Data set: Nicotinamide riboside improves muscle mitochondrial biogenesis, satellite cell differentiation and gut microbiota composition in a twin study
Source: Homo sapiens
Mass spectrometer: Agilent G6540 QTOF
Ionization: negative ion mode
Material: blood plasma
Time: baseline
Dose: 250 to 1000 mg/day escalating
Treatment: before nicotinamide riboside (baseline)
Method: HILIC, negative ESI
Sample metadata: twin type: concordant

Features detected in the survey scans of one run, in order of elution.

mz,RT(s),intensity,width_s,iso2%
496.997,695,1.1e3,40,-
769.004,695,8.9e2,15,-
402.995,696,1.1e3,45,-
646.992,696,1.0e3,11,-
500.994,696,1.0e3,4,-
625.004,696,9.2e2,18,-
316.994,696,9.0e2,6,-
1025.004,696,7.9e2,10,-
827.005,696,7.7e2,9,-
623.000,696,1.2e3,8,-
681.001,696,1.1e3,54,-
366.996,696,1.0e3,8,-
801.005,696,9.6e2,39,-
780.995,696,8.9e2,6,-
362.988,696,7.9e2,4,-
450.996,697,1.2e3,4,-
392.990,697,1.1e3,6,-
290.990,697,9.9e2,4,-
861.013,697,9.1e2,21,-
240.994,697,8.9e2,5,-
863.004,697,8.6e2,24,-
781.007,697,8.0e2,17,-
873.013,697,7.5e2,9,-
330.995,697,1.1e3,10,-
713.000,697,1.0e3,32,-
590.995,697,1.0e3,23,-
510.998,697,9.9e2,17,-
370.992,697,9.7e2,10,-
606.998,697,9.7e2,13,-
763.001,697,9.5e2,62,-
436.999,697,8.1e2,4,-
687.003,698,1.1e3,12,-
789.006,698,1.1e3,57,-
580.995,698,1.0e3,5,-
404.995,698,1.0e3,13,-
757.006,698,9.2e2,15,-
859.002,698,8.2e2,17,-
917.001,698,8.0e2,7,-
246.983,698,7.8e2,13,-
921.005,698,7.7e2,20,-
937.006,698,7.6e2,45,-
659.000,699,1.1e3,44,-
733.005,699,1.1e3,13,-
632.996,699,9.7e2,9,-
482.999,699,9.7e2,3,-
571.000,699,1.2e3,15,-
392.994,699,1.2e3,4,-
833.007,699,1.1e3,22,-
312.992,699,1.0e3,34,-
875.008,699,1.0e3,20,-
372.993,699,9.7e2,9,-
722.999,699,9.6e2,18,-
560.996,699,9.5e2,16,-
304.998,699,8.5e2,4,-
895.004,699,8.4e2,9,-
569.004,700,9.6e2,4,-
446.998,700,8.9e2,15,-
405.001,700,8.6e2,6,-
707.011,700,1.1e3,15,-
362.993,700,1.1e3,6,-
729.001,700,9.9e2,16,-
807.005,700,9.7e2,56,-
703.000,700,9.2e2,29,-
817.003,700,9.2e2,16,-
759.009,700,9.1e2,5,-
310.996,700,8.9e2,6,-
322.999,700,8.8e2,5,-
835.002,700,8.7e2,4,-
795.010,700,8.6e2,6,-
857.006,700,8.1e2,24,-
867.008,700,8.0e2,7,-
925.003,700,7.7e2,31,-
556.999,701,1.2e3,6,-
671.004,701,1.1e3,18,-
485.001,701,1.1e3,5,-
352.990,701,1.1e3,10,-
802.997,701,1.1e3,13,-
389.000,701,1.0e3,6,-
784.998,701,9.1e2,6,-
826.999,701,9.0e2,6,-
676.991,701,8.7e2,6,-
742.997,701,8.1e2,6,-
316.988,702,1.1e3,5,-
456.991,702,1.1e3,5,-
476.996,702,9.8e2,13,-
192.990,702,9.2e2,14,-
754.995,702,8.6e2,6,-
849.004,702,8.4e2,36,-
885.008,702,8.4e2,53,-
655.003,702,1.2e3,8,-
302.994,702,8.8e2,7,-
813.004,702,7.8e2,6,-
398.996,703,1.1e3,14,-
593.002,703,1.0e3,20,-
380.993,703,9.6e2,9,-
865.008,703,8.8e2,17,-
939.011,703,8.7e2,46,-
999.010,703,8.6e2,15,-
675.002,704,1.1e3,32,-
340.995,704,1.1e3,10,-
446.992,704,1.1e3,9,-
871.010,704,8.9e2,27,-
668.996,704,8.4e2,6,-
841.006,704,8.0e2,12,-
354.996,704,1.2e3,24,-
360.992,704,1.1e3,2,-
482.993,704,1.1e3,7,-
745.007,704,1.0e3,13,-
855.008,704,8.8e2,21,-
242.989,704,8.4e2,24,-
823.015,704,8.1e2,7,-
703.007,704,7.8e2,5,-
508.992,705,1.2e3,14,-
373.002,705,1.1e3,10,-
572.998,705,1.1e3,14,-
468.992,705,1.1e3,8,-
487.002,705,1.0e3,10,-
514.999,705,9.8e2,14,-
933.009,705,8.9e2,15,-
767.004,705,8.7e2,19,-
624.995,705,8.3e2,6,-
701.003,705,1.1e3,39,-
646.998,705,1.1e3,26,-
639.001,705,1.1e3,64,-
782.997,705,1.0e3,4,-
560.994,705,9.5e2,4,-
818.996,705,9.0e2,6,-
559.001,706,1.1e3,14,-
362.999,706,9.9e2,4,-
640.999,706,9.9e2,51,-
827.007,706,9.3e2,24,-
697.004,706,8.6e2,15,-
284.995,706,8.3e2,13,-
316.995,706,8.0e2,5,-
879.009,706,7.8e2,11,-
733.011,706,7.6e2,6,-
392.991,707,1.2e3,29,-
683.003,707,1.1e3,40,-
651.004,707,1.1e3,29,-
333.001,707,1.1e3,5,-
851.007,707,9.8e2,15,-
577.005,707,9.6e2,7,-
785.008,707,9.4e2,8,-
771.010,707,9.3e2,6,-
787.001,707,9.2e2,29,-
404.992,707,1.1e3,5,-
661.001,707,1.0e3,22,-
813.013,707,9.7e2,5,-
280.985,707,9.6e2,18,-
775.001,707,9.1e2,4,-
252.976,707,8.5e2,6,-
260.998,707,7.5e2,19,-
556.994,708,1.1e3,14,-
240.990,708,9.8e2,24,-
603.000,708,9.4e2,6,-
338.997,708,9.0e2,4,-
805.004,708,8.6e2,23,-
847.017,708,8.2e2,6,-
304.998,708,8.2e2,8,-
632.998,708,1.2e3,40,-
611.000,708,1.1e3,62,-
843.005,708,9.9e2,19,-
711.000,708,8.3e2,6,-
825.006,708,8.2e2,15,-
911.007,708,8.0e2,11,-
360.994,709,1.1e3,19,-
398.998,709,1.1e3,14,-
685.001,709,1.1e3,29,-
334.995,709,9.8e2,10,-
778.997,709,9.1e2,7,-
853.006,709,8.3e2,58,-
388.998,710,1.1e3,14,-
494.999,710,1.0e3,28,-
815.006,710,9.3e2,64,-
744.999,710,9.2e2,10,-
509.001,710,8.7e2,4,-
310.992,710,8.2e2,9,-
479.004,710,8.0e2,5,-
370.996,710,1.2e3,52,-
412.995,710,1.1e3,17,-
873.004,710,9.4e2,11,-
829.000,710,9.2e2,4,-
775.014,710,7.6e2,4,-
711.007,711,1.1e3,9,-
673.000,711,1.1e3,12,-
362.992,711,1.0e3,7,-
292.987,711,1.0e3,12,-
569.000,711,9.7e2,21,-
717.009,711,9.6e2,6,-
754.998,711,9.2e2,10,-
789.007,711,8.9e2,4,-
734.998,711,7.8e2,5,-
428.997,711,1.1e3,21,-
558.997,711,1.1e3,34,-
246.998,711,1.1e3,10,-
582.998,711,1.1e3,8,-
499.004,711,1.0e3,4,-
823.014,711,8.4e2,4,-
192.991,711,7.7e2,23,-
631.000,712,1.2e3,15,-
364.994,712,1.1e3,15,-
609.005,712,1.1e3,9,-
686.999,712,1.0e3,15,-
1005.014,712,7.6e2,21,-
707.001,713,1.1e3,46,-
765.001,713,1.0e3,50,-
518.995,713,9.7e2,11,-
496.994,713,9.3e2,5,-
883.004,713,8.9e2,21,-
817.004,713,8.0e2,7,-
893.002,713,7.8e2,15,-
462.999,713,1.1e3,20,-
456.993,713,1.1e3,7,-
708.999,713,1.1e3,4,-
428.990,713,9.6e2,5,-
799.004,713,8.6e2,13,-
865.006,713,8.0e2,14,-
222.997,713,7.7e2,10,-
797.006,714,1.1e3,20,-
476.991,714,1.1e3,29,-
735.000,714,1.0e3,31,-
352.996,714,1.0e3,15,-
753.004,714,9.7e2,17,-
286.980,714,7.8e2,6,-
713.007,715,1.0e3,13,-
610.997,715,9.9e2,13,-
94.995,715,9.8e2,7,-
635.007,715,9.5e2,5,-
396.994,715,1.1e3,21,-
715.003,715,1.1e3,51,-
510.993,715,1.1e3,11,-
446.993,715,1.1e3,16,-
749.000,715,9.6e2,16,-
286.988,715,8.7e2,14,-
829.010,715,8.6e2,3,-
643.002,716,1.1e3,39,-
895.015,716,9.4e2,5,-
769.009,716,9.3e2,9,-
302.989,716,9.2e2,17,-
675.000,716,8.7e2,6,-
813.002,716,8.3e2,11,-
737.002,716,9.3e2,7,-
330.993,716,8.5e2,6,-
807.011,716,8.5e2,7,-
592.993,716,8.2e2,6,-
899.005,716,7.8e2,32,-
342.983,717,1.1e3,6,-
651.001,717,1.0e3,21,-
552.997,717,1.0e3,7,-
348.993,717,1.0e3,40,-
730.999,717,1.0e3,33,-
312.992,717,8.7e2,2,-
837.010,717,8.7e2,13,-
306.997,718,1.1e3,18,-
620.997,718,1.1e3,21,-
502.994,718,1.1e3,35,-
478.994,718,9.4e2,24,-
901.010,718,7.6e2,28,-
402.997,718,1.1e3,12,-
634.998,718,1.1e3,23,-
728.996,718,9.3e2,9,-
560.992,718,8.4e2,7,-
831.004,718,7.6e2,18,-
330.998,718,7.5e2,4,-
617.004,719,1.1e3,8,-
266.989,719,1.0e3,8,-
625.003,719,1.0e3,12,-
755.008,719,1.0e3,7,-
777.004,719,1.0e3,37,-
573.000,719,9.9e2,14,-
320.998,719,9.7e2,4,-
746.995,719,9.6e2,4,-
593.004,719,9.3e2,9,-
424.995,719,8.9e2,9,-
752.997,719,8.6e2,4,-
274.991,719,8.3e2,6,-
745.009,719,8.0e2,4,-
434.998,719,1.1e3,14,-
638.997,719,1.0e3,12,-
596.998,719,1.0e3,13,-
775.004,719,8.8e2,10,-
847.004,719,8.7e2,26,-
891.005,719,8.0e2,74,-
292.991,719,7.8e2,4,-
162.998,719,7.6e2,4,-
606.997,720,1.1e3,18,-
601.007,720,9.6e2,7,-
704.995,720,9.5e2,5,-
652.999,720,9.2e2,31,-
671.003,720,8.8e2,6,-
286.975,720,7.8e2,9,-
487.001,721,1.2e3,17,-
410.993,721,1.1e3,24,-
821.005,721,1.1e3,51,-
695.003,721,9.8e2,14,-
655.001,721,9.7e2,4,-
819.006,721,8.9e2,19,-
426.991,721,8.7e2,6,-
845.000,721,8.3e2,53,-
1003.011,721,7.8e2,12,-
604.999,721,1.2e3,29,-
674.992,721,1.0e3,6,-
789.004,721,9.7e2,15,-
296.997,722,1.1e3,13,-
711.003,722,9.5e2,3,-
168.990,722,8.8e2,8,-
901.000,722,7.6e2,21,-
400.992,722,1.1e3,2,-
428.992,722,1.1e3,7,-
687.000,722,1.0e3,16,-
418.996,722,1.0e3,9,-
380.995,722,1.0e3,25,-
529.002,722,9.8e2,5,-
580.994,722,8.8e2,6,-
839.008,722,8.4e2,20,-
182.989,722,7.9e2,17,-
461.001,723,9.4e2,12,-
851.009,723,9.0e2,37,-
941.005,723,8.8e2,9,-
769.006,724,1.1e3,20,-
503.003,724,1.0e3,9,-
897.007,724,7.8e2,40,-
398.995,724,7.8e2,5,-
260.997,724,7.7e2,6,-
935.020,724,7.7e2,6,-
588.996,724,1.2e3,23,-
693.000,724,1.1e3,15,-
642.998,724,1.0e3,10,-
577.002,724,9.3e2,9,-
364.994,724,9.3e2,4,-
863.001,724,9.0e2,16,-
759.003,724,8.5e2,31,-
947.009,724,7.7e2,50,-
535.000,725,1.1e3,7,-
511.000,725,1.1e3,9,-
544.996,726,1.1e3,21,-
492.997,726,1.1e3,4,-
484.995,726,1.1e3,5,-
560.996,726,9.7e2,5,-
212.995,726,9.2e2,17,-
909.000,726,8.4e2,23,-
293.176,726,8.3e2,12,-
670.993,726,8.0e2,3,-
743.004,726,1.0e3,58,-
226.992,726,1.0e3,10,-
803.009,726,9.7e2,18,-
694.994,726,9.4e2,8,-
755.004,726,9.0e2,6,-
859.007,726,8.9e2,32,-
809.006,726,8.9e2,30,-
702.990,726,8.9e2,3,-
224.997,726,8.2e2,7,-
774.995,726,7.8e2,5,-
438.994,727,1.2e3,2,-
316.991,727,1.1e3,18,-
412.998,727,1.0e3,16,-
799.007,727,9.7e2,15,-
629.005,727,9.3e2,10,-
907.005,727,8.5e2,37,-
766.997,727,7.9e2,4,-
494.996,727,1.1e3,15,-
448.996,727,1.1e3,13,-
691.001,727,1.1e3,40,-
434.992,727,1.1e3,9,-
262.991,727,9.6e2,8,-
960.999,727,8.1e2,4,-
750.998,727,7.8e2,12,-
616.998,728,1.1e3,35,-
246.983,728,9.0e2,11,-
817.000,728,7.7e2,17,-
498.996,729,1.1e3,19,-
354.993,729,1.0e3,6,-
703.004,729,9.1e2,10,-
873.007,729,8.0e2,32,-
384.992,729,1.1e3,25,-
119.036,729,9.7e2,24,-
298.999,729,9.5e2,3,-
684.995,729,8.5e2,11,-
995.008,729,8.1e2,28,-
843.002,729,7.8e2,20,-
506.995,730,1.1e3,27,-
516.995,730,1.1e3,6,-
336.996,730,9.8e2,7,-
754.997,730,9.7e2,6,-
510.997,730,9.3e2,13,-
879.005,730,8.5e2,26,-
797.011,730,7.8e2,4,-
569.007,730,1.1e3,5,-
693.005,730,8.6e2,4,-
624.997,730,8.6e2,9,-
839.003,730,8.2e2,4,-
1009.010,730,8.0e2,28,-
825.008,730,7.9e2,13,-
625.007,731,9.0e2,7,-
617.004,732,1.1e3,16,-
709.002,732,9.7e2,9,-
585.001,732,9.3e2,7,-
312.996,732,9.3e2,13,-
302.988,732,1.0e3,12,-
579.003,732,1.0e3,20,-
